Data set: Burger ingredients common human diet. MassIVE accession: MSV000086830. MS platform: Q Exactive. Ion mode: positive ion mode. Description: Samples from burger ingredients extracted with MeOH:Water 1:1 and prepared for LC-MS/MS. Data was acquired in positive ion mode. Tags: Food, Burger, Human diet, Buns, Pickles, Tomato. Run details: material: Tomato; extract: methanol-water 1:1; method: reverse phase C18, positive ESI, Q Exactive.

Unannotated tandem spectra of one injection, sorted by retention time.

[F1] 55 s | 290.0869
115.9642,6.8|118.9366,6.9|147.9287,7.2|157.9751,11.9|158.0436,7.7|169.1951,6.8|
243.7374,5.9|290.0865,100.0

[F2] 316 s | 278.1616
55.9350,3.2|136.0620,74.9|169.9330,2.2|183.9124,6.5|185.9288,1.8|195.9121,2.8|
201.9229,2.2|213.9229,37.4|231.9336,6.6|236.9389,8.4|278.1616,100.0

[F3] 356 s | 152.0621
69.0704,4.8|78.9991,10.0|88.0044,100.0|97.0097,42.5|100.0139,5.6|111.0204,16.2|
111.1169,3.3|115.9642,30.5|116.9720,3.1|120.0258,2.7|124.0215,3.0|133.9749,14.2|
138.9803,13.4|152.0622,96.8

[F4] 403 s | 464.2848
136.0619,100.0|139.1117,4.5|173.1174,2.1|286.1805,3.9|287.1839,12.6|304.1917,9.1|
305.1945,27.5|364.1977,2.5|464.2872,29.8

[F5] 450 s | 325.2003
67.0546,18.2|85.0287,62.2|93.0701,19.9|95.0855,19.3|107.0855,18.1|109.0652,20.1|
121.0647,19.1|125.0964,24.4|127.0391,19.8|135.0808,23.4|145.0497,23.4|289.1803,72.3|
307.1913,35.5|325.1989,100.0

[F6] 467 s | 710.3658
245.0476,30.7|266.0616,12.0|267.0682,100.0|271.0643,7.2|279.0678,5.7|284.0713,14.6|
285.0779,18.9|346.1236,12.7|347.1315,33.1|348.1419,6.2|364.1320,14.6|365.1407,40.1|
383.1519,73.2|396.2209,5.3

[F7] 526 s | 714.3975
227.0366,9.6|244.0400,8.7|245.0475,100.0|259.0638,7.7|273.0426,10.7|275.0581,15.0|
332.1442,15.4|349.1461,20.5|366.1501,10.9|367.1573,46.2|385.1675,38.0|399.1468,10.0|
403.1773,9.0|413.1620,9.1

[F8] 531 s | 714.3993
227.0364,11.7|228.0444,7.2|245.0474,88.4|257.0472,9.1|259.0643,6.2|273.0424,6.3|
275.0577,20.9|332.1441,27.2|349.1467,18.5|366.1501,13.4|367.1569,23.4|385.1678,100.0|
413.1643,5.6|443.1730,6.8

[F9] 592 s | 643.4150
283.9885,6.2|331.1884,100.0|332.8443,6.5|333.2036,55.1|335.2200,63.2|399.7385,5.5

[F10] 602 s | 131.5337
78.9991,5.1|87.0042,3.5|88.0044,100.0|97.0097,36.0|111.0204,6.1|113.9637,2.8|
115.9642,28.4|116.9720,3.6

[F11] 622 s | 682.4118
55.9350,12.0|72.9376,12.0|90.9477,9.1|238.0663,19.8|240.0810,15.2|256.0801,18.9|
257.0837,22.8|324.1738,7.5|351.1601,15.8|367.2491,10.7|368.1729,86.2|368.2492,7.9|
369.1727,100.0|370.1798,76.5

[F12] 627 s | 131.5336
78.9991,5.4|88.0044,100.0|97.0097,37.4|111.0205,6.6|115.9642,28.9|116.9722,3.7

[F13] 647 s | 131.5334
78.9992,4.7|88.0044,100.0|97.0097,38.1|111.0204,9.7|115.9642,29.0|116.9721,3.5

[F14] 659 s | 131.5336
78.9991,5.5|88.0044,100.0|97.0097,35.2|111.0203,9.9|115.9642,28.8|116.9721,3.7

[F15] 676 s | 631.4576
90.0721,6.5|93.0114,5.7|125.0216,25.0|137.0578,8.0|181.0846,25.8|249.1829,36.7|
317.2091,100.0|337.2348,52.9|393.1431,6.6

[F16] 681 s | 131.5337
78.9991,5.1|87.0042,5.9|88.0044,100.0|97.0097,39.6|99.0139,2.8|106.0150,2.4|
111.0204,13.7|113.9639,5.3|115.9642,31.7|116.9722,4.3

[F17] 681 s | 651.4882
125.0210,48.9|137.0576,67.2|151.0727,8.7|172.9908,7.1|176.9860,6.8|187.0067,7.6|
191.0011,11.3|249.1832,53.2|299.0933,6.7|319.2249,10.8|337.2351,100.0|351.1637,6.1|
353.1640,5.1|355.1581,37.9

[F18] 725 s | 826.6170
81.0188,90.2|94.0264,23.3|136.0739,9.6|150.0887,14.6|164.1046,11.1|178.1202,13.2|
206.1517,14.3|220.1660,10.6|221.1757,56.8|236.1615,19.8|250.1783,100.0|266.1728,25.5|
362.3037,11.0|441.2962,37.1

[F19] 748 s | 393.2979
123.9245,6.3|149.0228,9.5|150.0268,11.8|225.9556,7.8|311.1267,20.1|329.7000,7.1|
389.8359,7.4|393.2984,100.0

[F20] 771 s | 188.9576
106.9047,100.0|147.9313,82.2|165.9417,10.4|188.9579,3.2

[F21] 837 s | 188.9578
106.9047,100.0|147.9312,79.9|165.9419,10.3|188.9576,2.2

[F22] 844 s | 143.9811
56.9654,6.6|59.0609,2.9|61.9283,13.6|70.0130,21.9|79.0182,57.3|80.0161,5.1|
80.0347,3.5|84.0448,3.0|88.0234,19.6|91.0280,8.4|102.9545,21.8|120.9651,100.0|
130.9603,2.9|143.9812,9.6

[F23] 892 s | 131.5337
72.9375,11.8|77.9990,4.8|78.9990,4.9|87.0043,24.3|88.0044,100.0|90.9479,5.1|
97.0097,38.4|99.0137,6.5|111.0204,2.6|113.9639,28.5|114.9655,4.9|115.9642,27.2|
116.9722,3.4
